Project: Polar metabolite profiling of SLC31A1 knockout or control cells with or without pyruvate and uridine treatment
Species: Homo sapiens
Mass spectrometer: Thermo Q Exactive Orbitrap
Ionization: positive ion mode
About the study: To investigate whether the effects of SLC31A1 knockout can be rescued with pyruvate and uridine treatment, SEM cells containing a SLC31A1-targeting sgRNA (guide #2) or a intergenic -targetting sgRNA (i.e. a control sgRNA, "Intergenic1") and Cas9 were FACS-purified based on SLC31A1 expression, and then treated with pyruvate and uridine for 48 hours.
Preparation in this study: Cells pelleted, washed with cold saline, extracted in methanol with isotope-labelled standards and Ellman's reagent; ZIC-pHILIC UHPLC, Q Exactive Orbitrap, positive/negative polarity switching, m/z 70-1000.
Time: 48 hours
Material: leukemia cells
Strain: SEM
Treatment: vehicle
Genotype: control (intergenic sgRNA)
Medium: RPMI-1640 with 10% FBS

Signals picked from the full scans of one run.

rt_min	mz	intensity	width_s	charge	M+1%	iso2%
5.78	237.169	3.4e4	41	-	-	-
5.78	303.118	3.2e4	16	-	-	-
5.80	130.159	3.8e5	31	1	13	-
5.80	116.070	4.1e4	31	-	-	-
5.80	124.022	3.3e4	65	-	-	-
5.83	131.081	2.4e5	43	-	-	-
5.83	319.065	1.1e5	43	-	-	-
5.83	113.071	1.0e5	37	-	-	-
5.83	90.547	4.2e4	16	-	-	-
5.83	132.109	3.7e4	19	-	-	-
5.85	253.082	1.8e5	28	-	-	-
5.85	190.071	1.2e5	40	-	-	-
5.85	320.077	1.1e5	32	-	-	-
5.85	275.069	9.6e4	22	-	-	-
5.85	390.119	8.3e4	28	-	-	-
5.85	113.023	7.9e4	34	-	-	-
5.85	210.061	5.9e4	43	-	-	-
5.85	200.103	5.2e4	44	-	-	-
5.85	265.081	3.7e4	10	-	-	-
5.88	90.055	3.4e5	40	-	-	-
5.88	225.087	3.2e5	25	-	-	-
5.88	181.097	5.4e4	46	-	-	-
5.88	364.123	4.1e4	19	-	-	-
5.88	144.175	2.9e4	12	-	-	-
5.90	175.107	6.3e4	18	-	-	-
5.90	120.072	4.4e4	15	-	-	-
5.90	128.034	4.3e4	22	-	-	-
5.90	270.103	3.6e4	35	-	-	-
5.93	179.064	4.2e4	24	-	-	-
5.95	160.097	4.4e4	74	-	-	-
5.95	197.056	3.4e4	21	-	-	-
5.97	199.180	1.3e5	169	-	-	-
5.97	912.004	9.6e4	26	-	-	-
5.97	103.052	7.4e4	35	-	-	-
5.97	115.050	6.2e4	92	-	-	-
5.97	498.026	5.9e4	35	-	-	-
5.97	144.081	5.9e4	29	-	-	-
5.97	180.032	5.1e4	52	-	-	-
5.97	841.940	4.6e4	27	-	-	-
5.97	681.476	3.8e4	9	-	-	-
5.97	299.123	3.6e4	15	-	-	-
5.97	352.014	3.3e4	10	-	-	-
5.97	254.012	3.1e4	10	-	-	-
6.00	134.118	1.8e5	29	-	-	-
6.00	836.906	1.3e5	6	-	-	-
6.00	185.165	1.1e5	32	-	-	-
6.00	270.119	8.2e4	28	-	-	-
6.00	272.135	8.2e4	24	-	-	-
6.00	203.093	5.7e4	19	-	-	-
6.00	229.099	5.1e4	27	-	-	-
6.00	207.124	5.0e4	22	-	-	-
6.00	302.067	3.6e4	9	-	-	-
6.00	140.034	2.9e4	22	-	-	-
6.02	338.088	4.9e4	35	-	-	-
6.02	187.096	3.8e4	44	-	-	-
6.02	126.074	3.0e4	13	-	-	-
6.05	72.044	3.4e5	49	-	-	-
6.05	146.060	1.1e5	22	-	-	-
6.05	120.070	1.1e5	38	-	-	-
6.05	250.109	1.0e5	18	-	-	-
6.05	140.044	1.0e5	24	-	-	-
6.05	120.062	9.0e4	16	-	-	-
6.05	477.949	5.2e4	22	-	-	-
6.05	110.060	4.8e4	133	-	-	-
6.05	170.060	3.9e4	13	-	-	-
6.05	141.139	3.3e4	13	-	-	-
6.05	162.055	3.1e4	10	-	-	-
6.05	787.597	2.9e4	9	-	-	-
6.07	132.066	2.3e5	35	-	-	-
6.07	104.059	8.9e4	31	-	-	-
6.07	144.085	6.6e4	41	-	-	-
6.07	157.071	5.0e4	30	-	-	-
6.07	204.100	4.9e4	37	-	-	-
6.07	198.043	3.8e4	46	-	-	-
6.07	247.109	3.3e4	21	-	-	-
6.10	158.068	2.9e5	27	-	-	-
6.10	155.069	2.9e5	27	-	-	-
6.10	159.092	8.0e4	27	-	-	-
6.10	466.906	5.7e4	31	-	-	-
6.10	152.016	4.6e4	120	-	-	-
6.10	151.058	4.0e4	27	-	-	-
6.10	235.081	3.6e4	21	-	-	-
6.12	109.063	2.3e5	22	-	-	-
6.12	450.932	2.0e5	41	-	-	-
6.12	104.053	1.9e5	24	-	-	-
6.12	74.060	1.6e5	44	-	-	-
6.12	576.002	1.2e5	49	1	36	-
6.12	217.070	4.8e4	18	-	-	-
6.12	158.076	4.3e4	12	-	-	-
6.12	80.049	4.2e4	13	-	-	-
6.12	208.154	3.7e4	44	-	-	-
6.12	169.097	3.5e4	10	-	-	-
6.12	211.071	3.3e4	27	-	-	-
6.12	385.069	3.1e4	10	-	-	-
6.12	246.097	3.1e4	31	-	-	-
6.15	102.051	1.1e5	25	-	-	-
6.15	134.035	1.0e5	25	-	-	-
6.15	420.317	6.0e4	101	-	-	-
6.15	452.321	5.9e4	129	-	-	-
6.15	132.081	4.0e4	19	-	-	-
